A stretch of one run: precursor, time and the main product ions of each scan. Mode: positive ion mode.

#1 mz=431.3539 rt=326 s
116.969/216
151.076/49
161.061/53
163.112/137
164.115/94
165.092/337
165.118/78
166.095/356
167.070/142
167.096/161
177.089/44
178.092/91
179.099/53
184.078/62
191.105/52
192.109/77
195.036/639
201.128/76
205.123/60
206.125/102
207.128/56
233.159/46
234.161/46
237.083/999
262.197/58
403.346/56
413.373/120
431.350/413

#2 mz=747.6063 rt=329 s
184.074/497
689.557/205
729.593/95
747.601/999

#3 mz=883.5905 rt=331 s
184.073/259
689.558/999
786.512/99
786.535/56
823.468/36
883.584/440

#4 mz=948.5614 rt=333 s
184.073/108
754.539/999
948.568/336

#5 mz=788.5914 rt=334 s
184.074/171
730.537/999
788.586/409

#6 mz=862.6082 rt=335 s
184.074/117
520.508/38
804.552/999
862.609/260

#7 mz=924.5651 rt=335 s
184.073/123
730.536/999
924.567/292

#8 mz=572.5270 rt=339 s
165.090/37
264.269/86
282.279/186
429.375/333
447.381/125
526.412/73
526.429/110
536.501/111
554.512/999
572.523/838

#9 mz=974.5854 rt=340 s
184.074/123
780.556/999
974.581/290

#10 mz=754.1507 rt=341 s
184.073/999
185.077/67

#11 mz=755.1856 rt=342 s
184.073/999
185.085/123
476.315/263

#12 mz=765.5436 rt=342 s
184.073/999
185.079/61
580.541/144
580.565/36
624.505/485
756.519/82
756.555/731
756.584/267
757.534/41
757.545/62
757.568/646
757.598/164

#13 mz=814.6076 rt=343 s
184.074/179
631.468/137
755.464/133
756.554/999

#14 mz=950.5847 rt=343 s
184.073/111
756.555/999
950.580/265

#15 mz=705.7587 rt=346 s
125.000/54
184.074/999
185.077/517
186.078/267
687.569/76
703.346/54

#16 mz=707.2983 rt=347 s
86.104/31
125.001/87
184.074/999
185.078/470
186.078/335
187.078/48
705.570/297

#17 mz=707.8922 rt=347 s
184.073/999
185.076/617
186.078/715
187.081/183
188.081/42
689.583/61

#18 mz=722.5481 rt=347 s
184.073/27
185.074/5
264.266/19
280.267/40
462.805/29
502.496/139
520.507/108
631.018/6
638.419/13
652.427/27
652.458/6
656.433/15
682.446/50
693.006/44
693.039/6
720.271/9
720.313/7
722.550/999

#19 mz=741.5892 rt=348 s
125.003/12
162.955/23
184.072/360
503.323/19
542.489/122
558.455/15
558.480/25
600.504/31
666.477/22
682.459/283
741.588/999

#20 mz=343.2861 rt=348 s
60.083/35
82.065/61
86.099/131
95.090/41
124.999/167
184.072/999
236.240/129
240.236/47
247.239/48
256.265/49
264.269/691
267.262/50
343.289/264

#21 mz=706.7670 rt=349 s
125.001/31
184.074/999
185.077/294
186.078/242
187.082/35
688.571/31

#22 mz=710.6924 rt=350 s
124.999/44
126.003/33
184.074/999
185.078/287
186.078/85
186.093/40
521.514/50
526.520/101
527.519/157
527.545/134
650.506/211
650.522/37
651.503/224
651.520/526
708.310/175

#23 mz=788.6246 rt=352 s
125.000/13
184.074/296
599.501/10
647.504/209
782.565/30
788.629/999

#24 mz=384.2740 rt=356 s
60.083/10
83.088/14
86.099/31
104.107/13
118.920/42
136.931/11
162.947/320
180.958/29
184.075/33
222.018/81
240.030/15
253.159/16
262.251/147
264.270/20
322.246/13
345.727/12
369.260/14
375.266/288
381.154/56
384.273/999

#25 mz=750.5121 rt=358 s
184.072/999
262.254/153
308.294/140
472.241/142
476.307/139
528.513/817
529.520/596
530.518/220
546.526/623
547.529/302
548.526/201
549.484/121
568.509/505
569.511/349
609.489/992
678.450/150
692.497/759
693.500/492
708.464/262
709.461/303
710.480/248
719.528/320
720.033/204
720.528/127
721.030/362
748.175/178
748.567/905
748.596/132

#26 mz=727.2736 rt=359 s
124.999/60
184.074/999
429.015/178
658.990/55
666.494/221

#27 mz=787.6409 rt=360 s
184.073/545
185.077/141
384.284/65
478.333/55
479.338/36
546.509/78
550.316/117
551.321/39
678.449/43
712.266/89
727.286/90
729.592/999
730.180/45

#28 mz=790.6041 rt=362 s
184.073/716
649.526/376
649.557/76
732.556/999

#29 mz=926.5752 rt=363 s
184.074/140
732.554/999
732.603/40
926.579/236

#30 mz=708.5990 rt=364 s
124.999/20
184.073/386
185.077/133
186.078/134
187.079/21
708.599/999

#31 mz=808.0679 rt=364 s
125.000/64
184.074/999
185.076/205
805.009/58

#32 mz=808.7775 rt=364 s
86.099/33
125.000/82
184.074/999
185.076/486
186.078/246
806.014/163

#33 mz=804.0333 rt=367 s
86.096/37
124.999/53
184.073/999
185.078/247
621.494/62
745.469/53
782.565/463
782.628/46
783.571/314
784.558/64
784.582/102
804.032/74

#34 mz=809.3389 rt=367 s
125.001/35
184.074/999
185.077/261
186.077/109
526.329/43

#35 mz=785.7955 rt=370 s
125.000/38
184.074/999
185.076/411
186.078/302
187.081/40
783.085/60

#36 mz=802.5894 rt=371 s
124.999/26
184.073/517
185.076/146
186.076/97
187.082/29
478.325/66
785.585/72
802.588/999

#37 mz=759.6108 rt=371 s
86.099/38
125.000/99
184.074/999
184.856/57
185.075/386
497.342/31
757.165/133

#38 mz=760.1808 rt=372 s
125.001/60
184.074/999
185.076/175

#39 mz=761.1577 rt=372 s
125.000/54
184.074/999
185.076/305
186.078/118

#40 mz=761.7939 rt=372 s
125.000/33
184.074/999
185.076/460
186.078/338
187.080/50
759.163/63

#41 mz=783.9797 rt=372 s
125.000/50
184.074/999
185.077/165
781.092/36

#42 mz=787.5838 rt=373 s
125.003/10
184.074/168
185.079/56
185.098/16
186.075/66
187.088/24
188.080/16
646.484/23
787.589/999

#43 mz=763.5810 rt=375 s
184.075/123
185.077/73
186.078/88
187.079/26
188.084/7
623.504/90
763.584/999

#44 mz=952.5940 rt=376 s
184.073/121
758.569/999
952.595/200

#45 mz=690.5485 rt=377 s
125.000/13
184.074/436
549.489/231
688.344/15
690.546/999

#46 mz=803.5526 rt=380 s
125.002/109
166.065/78
184.074/818
185.078/193
321.240/32
502.290/27
502.333/61
502.357/95
504.328/27
504.353/68
601.523/59
662.429/109
744.503/49
785.585/161
803.558/999

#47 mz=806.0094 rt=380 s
124.995/79
184.073/999
747.485/39
747.579/210
784.590/592
785.583/153
785.603/396
786.608/317

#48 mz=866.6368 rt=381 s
184.075/154
808.586/999
866.632/168

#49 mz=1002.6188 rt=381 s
184.074/121
808.586/999
1002.607/145

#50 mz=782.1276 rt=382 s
125.002/43
184.074/999
185.078/53
575.480/31
576.501/46

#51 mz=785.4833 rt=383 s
125.001/72
184.075/999
185.077/340
783.098/130

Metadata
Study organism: Homo sapiens/Rattus norvegicus
This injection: method: QTOF positive mode
Title: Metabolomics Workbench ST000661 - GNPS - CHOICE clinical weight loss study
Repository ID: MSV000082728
